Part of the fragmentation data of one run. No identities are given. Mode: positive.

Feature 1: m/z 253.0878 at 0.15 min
195.027 / 100
116.963 / 65
59.060 / 35
134.972 / 6

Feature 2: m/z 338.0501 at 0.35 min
177.043 / 100
179.041 / 87
71.039 / 21
88.064 / 20
285.046 / 13
232.041 / 6
105.091 / 5
90.062 / 4
144.101 / 4

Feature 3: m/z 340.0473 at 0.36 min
179.040 / 100
177.041 / 38
181.036 / 34
71.038 / 16
88.064 / 12
287.041 / 11
285.048 / 8
73.034 / 8
323.100 / 8
90.063 / 7

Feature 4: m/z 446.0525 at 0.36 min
179.040 / 100
177.042 / 60
285.045 / 52
338.050 / 39
340.046 / 37
287.047 / 27
181.036 / 19
232.046 / 15
391.042 / 12
283.048 / 10

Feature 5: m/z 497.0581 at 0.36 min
338.039 / 100
283.044 / 98
336.044 / 85
390.698 / 77
335.947 / 71
316.781 / 69
177.041 / 67
285.054 / 66
334.947 / 57
272.814 / 51

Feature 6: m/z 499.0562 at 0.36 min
392.901 / 100
286.764 / 79
112.895 / 68
212.837 / 65
392.920 / 57
388.700 / 56
260.928 / 44
200.851 / 36
276.908 / 32
244.788 / 27

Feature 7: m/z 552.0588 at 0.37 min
112.894 / 100
392.893 / 89
246.795 / 68
114.892 / 64
244.781 / 62
318.712 / 59
422.652 / 31
498.586 / 30
469.767 / 29
392.721 / 26

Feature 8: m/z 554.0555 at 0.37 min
112.896 / 100
320.716 / 72
246.783 / 62
443.924 / 52
306.741 / 43
292.872 / 42
288.771 / 42
114.894 / 41
302.747 / 39
318.715 / 36

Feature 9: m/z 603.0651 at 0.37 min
112.896 / 100
114.894 / 86
504.694 / 72
422.652 / 66
294.872 / 52
308.856 / 41
306.746 / 39
136.940 / 38
270.831 / 37
276.901 / 34

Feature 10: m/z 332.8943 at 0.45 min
136.941 / 100
234.918 / 71
332.895 / 18

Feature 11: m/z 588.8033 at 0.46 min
392.899 / 100
588.796 / 95
294.876 / 90
490.830 / 77
310.848 / 45
136.939 / 44
392.920 / 41
292.879 / 34
114.893 / 34
294.934 / 34

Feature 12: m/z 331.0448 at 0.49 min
331.045 / 100
287.056 / 38
270.948 / 34
269.047 / 24
225.055 / 22
207.045 / 15
251.033 / 10
181.066 / 10
243.064 / 4
232.992 / 3

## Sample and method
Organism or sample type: Homo sapiens
Method: QTOF positive mode
Treatment: electroconvulsive therapy
Clinical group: treatment-resistant depression
Time: about 3 weeks, before tenth ECT
Material: blood plasma
Data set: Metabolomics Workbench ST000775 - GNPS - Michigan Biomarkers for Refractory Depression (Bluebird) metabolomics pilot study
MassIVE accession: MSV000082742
